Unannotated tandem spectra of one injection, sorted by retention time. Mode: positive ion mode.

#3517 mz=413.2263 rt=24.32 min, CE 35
Peak	M/Z	Int.
1	133.0269	1000
2	137.1611	25
3	149.1605	32
4	150.1266	27
5	152.1158	67
6	170.7961	31
7	175.0038	47
8	181.0376	29
9	188.7973	61
10	207.1696	35
11	214.9089	77
12	229.1740	25
13	233.0793	122
14	236.8724	28
15	251.0976	373
16	262.9862	31
17	264.9795	73
18	273.2307	30
19	280.9274	289
20	283.1051	504
21	286.9523	56
22	294.8691	58
23	297.2887	41
24	301.2196	46
25	327.2672	126
26	336.9417	154
27	341.2398	59
28	343.2725	35
29	353.0063	108
30	359.0650	61
31	369.1708	55
32	377.0103	68
33	381.3301	75
34	385.3388	48
35	395.1113	806
36	395.8249	137

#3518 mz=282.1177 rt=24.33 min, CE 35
Peak	M/Z	Int.
1	96.9829	76
2	116.9809	22
3	119.0753	141
4	119.9717	123
5	123.0748	30
6	133.0545	28
7	133.9955	58
8	165.1542	32
9	169.9992	146
10	173.9210	102
11	182.0629	27
12	194.8289	24
13	196.9680	36
14	199.8569	738
15	203.0873	69
16	214.9724	66
17	217.7695	41
18	218.9409	84
19	221.0642	1000
20	222.1674	164
21	223.0242	74
22	236.0000	523
23	239.1971	39
24	240.2028	51
25	240.9911	28
26	246.1292	187
27	247.0842	54
28	249.2722	28
29	249.9958	30
30	250.9467	76
31	252.0157	202
32	255.1805	70
33	258.8346	93
34	264.2556	339
35	266.1671	417
36	267.1422	55

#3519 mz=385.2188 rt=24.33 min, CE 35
Peak	M/Z	Int.
1	133.0676	1000
2	217.1906	20
3	223.2098	54
4	237.1389	69
5	247.2255	10
6	253.0431	22
7	255.1233	45
8	265.1212	14
9	291.1934	20
10	293.0862	13
11	322.9912	31
12	335.2945	18
13	343.9434	24
14	367.1860	109
15	367.9644	19

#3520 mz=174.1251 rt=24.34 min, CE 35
Peak	M/Z	Int.
1	67.9122	24
2	84.0055	87
3	89.9453	29
4	92.0869	55
5	96.9564	409
6	98.1210	31
7	100.1254	21
8	101.9135	73
9	110.0275	57
10	114.0156	1000
11	115.0538	26
12	118.0796	361
13	126.0403	202
14	128.0976	159
15	128.8951	36
16	130.0848	100
17	132.1249	489
18	137.9623	31
19	139.0095	68
20	143.8807	36
21	144.8553	60
22	146.0171	144
23	152.0874	75
24	153.0891	329
25	154.0369	64
26	158.1122	57
27	159.2055	113
28	164.0493	33

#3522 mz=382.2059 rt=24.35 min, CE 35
Peak	M/Z	Int.
1	111.0455	51
2	185.1105	65
3	196.1751	56
4	198.0315	217
5	220.1461	174
6	230.1507	51
7	236.2586	69
8	237.9301	66
9	246.9129	255
10	248.9827	277
11	250.0919	613
12	251.0868	150
13	252.9969	123
14	259.7215	56
15	260.7884	73
16	273.0580	46
17	276.1229	126
18	281.9182	78
19	284.3392	79
20	285.0413	107
21	300.9814	46
22	311.2448	107
23	315.8767	65
24	317.0112	47
25	317.7416	337
26	322.1410	74
27	336.1651	181
28	338.1910	29
29	339.0471	56
30	341.2759	85
31	346.7103	699
32	364.2120	1000
33	364.9571	453
34	367.8320	150

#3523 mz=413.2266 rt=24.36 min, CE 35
Peak	M/Z	Int.
1	118.9084	62
2	129.0114	23
3	133.1307	1000
4	146.9998	17
5	162.9134	28
6	189.0059	46
7	191.1907	58
8	205.0878	18
9	231.9701	27
10	233.1696	44
11	241.0638	17
12	247.0336	42
13	251.1271	173
14	261.7279	24
15	262.9026	70
16	264.8093	47
17	281.1911	415
18	283.2013	268
19	295.2250	29
20	297.1903	60
21	318.8312	41
22	320.0116	18
23	327.2248	17
24	335.1784	42
25	337.2324	58
26	339.1686	30
27	341.1610	27
28	346.9739	21
29	353.9742	17
30	367.2528	26
31	369.2627	32
32	370.1476	16
33	376.9165	78
34	380.8116	23
35	395.2785	521
36	404.1514	29

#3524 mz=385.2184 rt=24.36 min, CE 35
Peak	M/Z	Int.
1	120.9281	12
2	133.0540	1000
3	186.9209	11
4	223.0920	40
5	237.0925	39
6	252.9676	23
7	255.1587	55
8	263.1107	26
9	267.0349	11
10	292.8849	11
11	297.1687	13
12	313.7476	11
13	320.9960	15
14	327.2629	12
15	328.3586	15
16	340.0826	26
17	348.9952	23
18	357.1454	15
19	367.3002	119

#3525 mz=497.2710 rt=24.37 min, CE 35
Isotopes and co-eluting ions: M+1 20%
Peak	M/Z	Int.
1	163.0243	113
2	182.1216	120
3	234.2361	72
4	237.7869	99
5	247.0737	79
6	293.2704	197
7	316.8723	165
8	317.7603	88
9	321.2460	156
10	329.1828	66
11	336.1409	132
12	340.1964	123
13	347.6772	643
14	348.3187	228
15	360.1687	40
16	362.9391	76
17	366.1751	35
18	369.1421	94
19	379.2971	80
20	380.0172	102
21	399.0116	44
22	408.0535	133
23	433.2860	120
24	454.0425	35
25	462.3280	219
26	467.7789	148
27	479.9719	1000
28	480.8714	69

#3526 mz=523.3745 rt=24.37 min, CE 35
Peak	M/Z	Int.
1	148.9706	102
2	163.0757	127
3	165.0181	49
4	183.0348	514
5	210.8465	83
6	247.2992	104
7	258.8630	71
8	310.0165	69
9	311.1145	110
10	321.2814	88
11	324.1278	43
12	325.9948	82
13	337.0453	88
14	361.1762	238
15	373.1599	56
16	381.3129	55
17	387.3416	116
18	389.1470	234
19	390.0636	39
20	390.9692	1000
21	392.2526	77
22	405.0743	331
23	406.1127	74
24	407.0328	102
25	419.1592	257
26	431.3643	48
27	435.2408	77
28	442.7736	127
29	479.4702	91
30	502.9529	71
31	505.0408	464
32	505.9854	267

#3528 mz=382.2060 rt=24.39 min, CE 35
Peak	M/Z	Int.
1	132.1178	507
2	133.9028	179
3	141.0278	106
4	146.9861	107
5	155.0865	81
6	166.9090	98
7	172.9609	89
8	174.0757	180
9	198.2343	157
10	200.9436	226
11	202.8874	198
12	207.8027	187
13	234.0990	248
14	237.9325	106
15	249.1066	64
16	250.1147	918
17	252.0804	257
18	252.9486	174
19	264.2138	131
20	269.1143	165
21	293.0809	81
22	305.0867	213
23	319.3760	153
24	323.2065	320
25	337.9974	199
26	341.3164	552
27	346.9619	1000
28	354.0267	282
29	354.8977	461
30	363.2666	233
31	364.2005	250
32	365.2588	73

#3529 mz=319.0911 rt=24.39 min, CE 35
Peak	M/Z	Int.
1	122.9114	41
2	124.9494	24
3	133.0827	224
4	133.9624	17
5	135.0011	14
6	138.8364	56
7	145.0196	24
8	157.0259	131
9	163.9653	20
10	177.0136	15
11	179.1024	145
12	189.8120	31
13	197.1505	217
14	198.9396	23
15	207.0714	21
16	229.1452	50
17	231.1303	36
18	233.2856	36
19	247.0411	61
20	253.1110	21
21	255.0714	50
22	255.9785	35
23	257.2963	93
24	259.0897	125
25	260.0948	23
26	263.1941	22
27	273.0116	256
28	275.2234	21
29	277.2455	37
30	278.1679	15
31	283.2096	97
32	287.2522	19
33	289.0150	70
34	291.2856	18
35	301.0024	1000
36	310.3478	18

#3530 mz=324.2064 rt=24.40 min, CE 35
Peak	M/Z	Int.
1	212.1097	29
2	268.1312	1000
3	305.8960	13

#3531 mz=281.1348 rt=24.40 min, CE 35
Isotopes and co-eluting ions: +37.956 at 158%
Peak	M/Z	Int.
1	85.1191	23
2	100.9578	269
3	110.9369	53
4	119.0844	1000
5	131.0777	43
6	137.1026	32
7	149.0696	72
8	151.0589	45
9	153.1213	22
10	154.9227	46
11	164.9925	29
12	168.9435	22
13	171.0334	24
14	172.9925	31
15	180.8664	56
16	193.0890	27
17	200.1869	36
18	205.0625	80
19	213.0237	27
20	219.2096	53
21	219.9713	50
22	221.0330	491
23	222.1232	27
24	225.0671	48
25	233.0144	29
26	234.9929	313
27	237.0547	27
28	239.1627	30
29	245.1608	99
30	249.0602	46
31	251.1638	88
32	253.1600	129
33	263.1288	889
34	265.0626	792
35	266.0757	41
36	272.0815	27

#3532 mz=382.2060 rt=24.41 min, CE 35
Peak	M/Z	Int.
1	123.1096	21
2	133.0520	1000
3	167.0290	20
4	168.0254	16
5	180.8811	10
6	209.2001	14
7	215.0170	12
8	217.2559	16
9	221.1497	60
10	234.9663	59
11	249.0634	12
12	251.1348	98
13	252.9515	273
14	253.8141	27
15	263.1004	23
16	267.0783	23
17	268.9450	15
18	281.0943	19
19	291.9538	47
20	294.1672	28
21	307.0458	32
22	317.8841	14
23	321.1194	17
24	325.1714	29
25	336.1306	15
26	337.0669	36
27	347.2987	10
28	355.3509	18
29	365.2650	198

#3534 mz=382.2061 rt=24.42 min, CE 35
Peak	M/Z	Int.
1	133.0875	1000
2	203.0407	14
3	213.0229	13
4	216.9248	21
5	235.0415	60
6	244.9358	29
7	249.1568	13
8	251.1990	16
9	253.0793	169
10	261.2844	21
11	271.1683	10
12	292.8809	24
13	307.1893	20
14	323.1496	18
15	337.2330	45
16	347.3139	56
17	349.0540	15
18	355.6863	14
19	365.1075	99
20	373.8318	11

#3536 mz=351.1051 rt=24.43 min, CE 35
Peak	M/Z	Int.
1	108.8424	14
2	123.0168	11
3	152.9709	16
4	165.0237	28
5	171.1283	21
6	189.1603	116
7	205.0435	16
8	220.0500	23
9	221.1427	14
10	227.1575	27
11	233.2108	17
12	235.1996	46
13	257.2563	13
14	261.1955	14
15	263.2366	12
16	273.0159	38
17	275.1821	11
18	279.2413	190
19	281.1940	22
20	289.2878	52
21	291.2750	21
22	295.1697	15
23	301.0466	24
24	304.8975	78
25	307.2480	61
26	308.3439	13
27	309.1499	21
28	314.2501	12
29	315.1277	59
30	319.0491	157
31	321.1376	26
32	323.1327	66
33	331.2826	20
34	333.1681	1000
35	342.3009	28

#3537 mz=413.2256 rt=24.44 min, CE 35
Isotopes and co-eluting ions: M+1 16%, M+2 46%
Peak	M/Z	Int.
1	120.9890	74
2	132.9094	1000
3	146.9380	12
4	167.1207	11
5	253.0919	245
6	264.9973	15
7	269.2566	17
8	283.2121	51
9	285.2546	26
10	295.3093	18
11	296.8179	15
12	327.2518	11
13	329.2396	10
14	339.1703	18
15	355.1554	29
16	369.1338	31
17	379.0766	21
18	397.3434	84

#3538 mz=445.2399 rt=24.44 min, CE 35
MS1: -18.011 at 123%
Peak	M/Z	Int.
1	133.0708	47
2	151.0031	1000
3	191.0351	13
4	197.0997	27
5	265.3259	22
6	269.2963	15
7	297.0706	18
8	312.3688	89
9	313.0081	373
10	315.1033	14
11	357.3070	24
12	359.3604	17
13	399.0475	14
14	401.3016	154
15	427.0605	52

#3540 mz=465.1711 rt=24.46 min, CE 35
Peak	M/Z	Int.
1	152.9218	17
2	171.0668	60
3	183.1069	11
4	303.2299	16
5	315.1119	82
6	333.0978	1000
7	349.0604	14
8	429.2563	15
9	447.1410	103

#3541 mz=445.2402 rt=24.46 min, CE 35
Peak	M/Z	Int.
1	133.0214	40
2	151.0784	1000
3	283.0711	21
4	312.8131	409
5	317.1155	12
6	326.8953	20
7	359.1278	17
8	399.2038	11
9	401.3070	98
10	408.7321	28
11	409.3597	17
12	426.7361	29
13	427.3400	11

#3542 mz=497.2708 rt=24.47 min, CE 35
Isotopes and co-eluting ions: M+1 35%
Peak	M/Z	Int.
1	148.9617	61
2	152.8343	100
3	154.8701	114
4	186.1597	188
5	197.0359	110
6	201.9508	32
7	236.9691	201
8	237.9236	195
9	264.9684	76
10	295.8839	42
11	309.8757	66
12	312.7715	218
13	322.2408	303
14	324.3294	66
15	336.0952	103
16	347.1852	47
17	348.0999	62
18	349.8625	79
19	364.2491	86
20	365.4129	61
21	366.2024	94
22	368.1711	152
23	373.2025	69
24	377.3653	62
25	394.2234	230
26	400.2275	166
27	403.9128	198
28	407.9210	98
29	437.9579	59
30	454.0143	232
31	463.2128	140
32	471.2631	110
33	479.7891	1000
34	481.3159	57

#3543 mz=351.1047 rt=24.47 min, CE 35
Peak	M/Z	Int.
1	108.9229	29
2	123.0547	74
3	133.0618	32
4	139.0029	25
5	148.9200	26
6	151.1110	39
7	157.8891	16
8	169.9309	35
9	171.0015	19
10	189.1627	102
11	217.0587	19
12	219.0046	22
13	223.1716	18
14	229.1814	33
15	231.1021	65
16	232.9679	13
17	256.0804	19
18	257.1665	137
19	261.1031	34
20	269.0186	18
21	275.1056	22
22	279.0396	113
23	285.1992	50
24	289.2356	13
25	291.1133	29
26	293.0556	57
27	301.3362	34
28	305.1790	80
29	306.8938	52
30	308.2551	16
31	318.3857	148
32	319.0987	123
33	323.2331	66
34	333.1357	1000
35	342.3133	13
36	348.9695	24

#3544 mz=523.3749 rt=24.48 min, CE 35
Peak	M/Z	Int.
1	164.9507	61
2	183.0402	266
3	203.0774	32
4	222.7776	90
5	278.8684	60
6	294.9808	75
7	297.0184	53
8	325.1996	47
9	329.4056	224
10	333.9341	69
11	342.9930	93
12	347.3036	120
13	358.2230	232
14	359.1263	93
15	360.1462	43
16	361.1289	385
17	385.6887	32
18	387.2240	50
19	390.7375	1000
20	396.7731	32
21	403.1006	47
22	405.3360	39
23	415.1726	50
24	419.0641	353
25	425.1666	28
26	432.9415	36
27	479.3872	39
28	486.8715	82
29	505.2546	151
30	506.0490	39
31	507.0327	58

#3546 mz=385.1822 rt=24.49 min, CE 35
Peak	M/Z	Int.
1	133.0294	1000
2	252.9756	19
3	367.1284	23
4	373.2784	10

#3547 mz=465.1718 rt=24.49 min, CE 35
Peak	M/Z	Int.
1	153.0426	20
2	171.1141	49
3	303.1801	20
4	315.2381	70
5	333.1340	1000
6	447.1340	84

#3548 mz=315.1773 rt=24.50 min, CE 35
Peak	M/Z	Int.
1	116.9828	20
2	132.9998	1000
3	134.9026	34
4	145.1570	22
5	148.8939	21
6	152.9446	24
7	163.0506	27
8	164.9044	40
9	177.1255	53
10	177.9192	24
11	183.0753	284
12	211.0635	35
13	214.9664	63
14	225.2135	51
15	227.2129	34
16	231.1035	31
17	241.0272	35
18	244.2568	25
19	254.2417	19
20	255.2980	152
21	267.2452	28
22	269.0934	75
23	269.7955	24
24	270.9295	389
25	273.1719	103
26	274.1138	75
27	279.9449	89
28	285.0553	25
29	286.3546	82
30	287.2631	73
31	295.3100	26
32	297.1018	622
33	297.8878	49
34	299.1623	53
35	300.1507	133
36	301.1653	61

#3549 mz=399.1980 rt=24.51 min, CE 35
Peak	M/Z	Int.
1	133.0008	1000
2	182.9201	12
3	191.0103	17
4	200.8555	32
5	219.0344	22
6	237.1053	114
7	250.9349	10
8	261.2626	16
9	264.9769	22
10	267.0694	33
11	268.8288	20
12	284.9511	15
13	300.9984	14
14	309.0870	12
15	313.2726	11
16	318.3051	26
17	336.9884	12
18	353.0458	20
19	355.3336	25
20	363.1198	21
21	369.0771	14
22	370.9772	20
23	381.2864	101

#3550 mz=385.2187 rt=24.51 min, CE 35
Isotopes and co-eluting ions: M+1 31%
Peak	M/Z	Int.
1	121.1359	21
2	132.9949	1000
3	134.0740	748
4	135.9781	15
5	185.1435	24
6	188.9672	59
7	203.8930	12
8	206.8839	27
9	236.8820	70
10	238.2820	13
11	248.1325	17
12	253.8618	29
13	258.9611	61
14	267.3252	18
15	308.0423	16
16	314.9676	19
17	327.2341	23
18	340.3995	81
19	341.2894	22
20	358.2044	10
21	366.8030	12
22	368.1747	167
23	369.3059	140
24	372.3274	16
25	377.2369	15

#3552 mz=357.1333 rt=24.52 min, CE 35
Peak	M/Z	Int.
1	133.1338	36
2	177.0462	349
3	195.0919	1000
4	225.1466	147
5	239.0848	11
6	321.0163	32
7	338.3271	46
8	339.1337	116

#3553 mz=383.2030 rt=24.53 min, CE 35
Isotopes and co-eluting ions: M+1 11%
Peak	M/Z	Int.
1	133.0370	1000
2	134.0406	23
3	134.9569	12
4	223.0070	18
5	253.1320	11
6	265.0432	15
7	367.1726	32

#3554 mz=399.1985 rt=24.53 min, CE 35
Peak	M/Z	Int.
1	133.1139	1000
2	148.9417	13
3	163.0166	12
4	183.2238	16
5	203.0055	59
6	219.1872	34
7	231.1962	13
8	235.2876	17
9	237.1542	88
10	238.9898	20
11	269.9462	13
12	279.0883	10
13	281.1212	34
14	323.2040	13
15	363.2174	14
16	365.2426	12
17	381.3449	87
18	390.4476	14

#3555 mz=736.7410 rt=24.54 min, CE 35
Peak	M/Z	Int.
1	453.2997	311
2	457.4871	427
3	485.1608	283
4	555.7045	1000
5	606.0786	362
6	607.4976	450
7	660.6422	428

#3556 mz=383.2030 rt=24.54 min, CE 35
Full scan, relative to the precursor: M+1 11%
Peak	M/Z	Int.
1	132.0416	238
2	133.0107	1000
3	134.0669	645
4	205.0767	27
5	234.9665	15
6	254.0363	43
7	276.7587	13
8	297.1579	28
9	303.3479	12
10	312.3759	19
11	318.9015	59
12	325.0660	11
13	338.0003	26
14	343.0807	39
15	349.9408	46
16	356.2106	10
17	365.8507	55

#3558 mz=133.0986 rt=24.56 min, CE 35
Peak	M/Z	Int.
1	86.9269	1000

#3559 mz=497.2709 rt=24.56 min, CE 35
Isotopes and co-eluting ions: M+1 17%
Peak	M/Z	Int.
1	149.1688	69
2	162.8176	20
3	167.0672	133
4	185.0194	29
5	189.0562	16
6	200.9996	11
7	202.8320	17
8	219.0416	29
9	233.0934	26
10	236.9741	190
11	277.3094	15
12	285.2548	13
13	291.9086	18
14	292.7745	34
15	303.2282	17
16	310.9840	20
17	315.2400	17
18	316.1946	15
19	316.7991	72
20	321.2159	148
21	334.0377	26
22	349.3499	10
23	363.3300	20
24	364.9777	21
25	369.1080	84
26	379.2655	61
27	381.1774	11
28	397.3867	13
29	434.1534	15
30	443.4100	41
31	451.2987	13
32	453.2237	15
33	478.9125	1000

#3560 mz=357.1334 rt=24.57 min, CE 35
Peak	M/Z	Int.
1	105.0115	15
2	132.9127	23
3	149.0601	16
4	158.8794	13
5	161.0094	20
6	177.0641	325
7	195.0156	1000
8	225.0487	90
9	321.1532	32
10	339.2452	86

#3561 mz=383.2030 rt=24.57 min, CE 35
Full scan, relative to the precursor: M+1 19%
Peak	M/Z	Int.
1	132.9897	1000
2	134.0415	671
3	235.9480	57
4	236.8863	14
5	250.8735	11
6	251.9492	11
7	253.0008	21
8	254.1614	48
9	284.3118	22
10	288.2292	12
11	293.1657	16
12	319.2469	25
13	337.9513	15
14	348.1368	14
15	366.0935	72
16	366.9184	18

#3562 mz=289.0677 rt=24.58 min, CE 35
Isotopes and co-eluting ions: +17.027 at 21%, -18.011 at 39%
Peak	M/Z	Int.
1	88.9703	28
2	106.9885	34
3	123.0499	91
4	127.0220	78
5	131.1707	61
6	133.1386	41
7	148.9618	263
8	155.0109	39
9	156.0117	36
10	157.0326	492
11	161.0711	69
12	163.1538	77
13	166.9299	196
14	173.0882	22
15	179.0914	32
16	185.1587	107
17	186.9440	53
18	189.0048	34
19	191.0257	58
20	193.2026	23
21	200.8441	30
22	204.1982	54
23	204.8123	57
24	213.0179	30
25	217.1351	29
26	225.0277	26
27	227.0090	83
28	228.9703	107
29	242.1695	27
30	243.2148	239
31	244.2029	42
32	245.2394	73
33	253.1332	99
34	261.2044	129
35	270.0970	56
36	271.1531	1000

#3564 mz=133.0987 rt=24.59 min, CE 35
Peak	M/Z	Int.
1	86.9673	1000

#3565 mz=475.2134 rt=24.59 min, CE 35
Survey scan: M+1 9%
Peak	M/Z	Int.
1	133.1466	84
2	165.0626	99
3	181.0667	396
4	209.2167	122
5	222.9855	75
6	255.1637	30
7	258.9639	91
8	265.0922	115
9	271.3098	145
10	276.8578	185
11	289.1030	252
12	294.8641	1000
13	308.8110	88
14	324.1459	49
15	324.9938	293
16	327.2164	34
17	331.2330	57
18	341.0323	86
19	342.6624	515
20	345.2313	62
21	347.0076	178
22	356.9907	66
23	369.0826	43
24	374.9716	205
25	376.8807	64
26	386.9242	61
27	394.0627	48
28	396.4005	131
29	429.2693	77
30	438.3214	43
31	439.1176	90
32	457.1028	757

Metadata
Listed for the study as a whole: Petroselinum crispum, blank sample
Instrument: LTQ-FT (Thermo Fisher Scientific)
Sample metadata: organism: Petroselinum crispum; tissue: shoot; cultivar: Paramount; treatment: greenhouse grown, 15N labeled
Data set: LC-MS analysis of parsley
Repository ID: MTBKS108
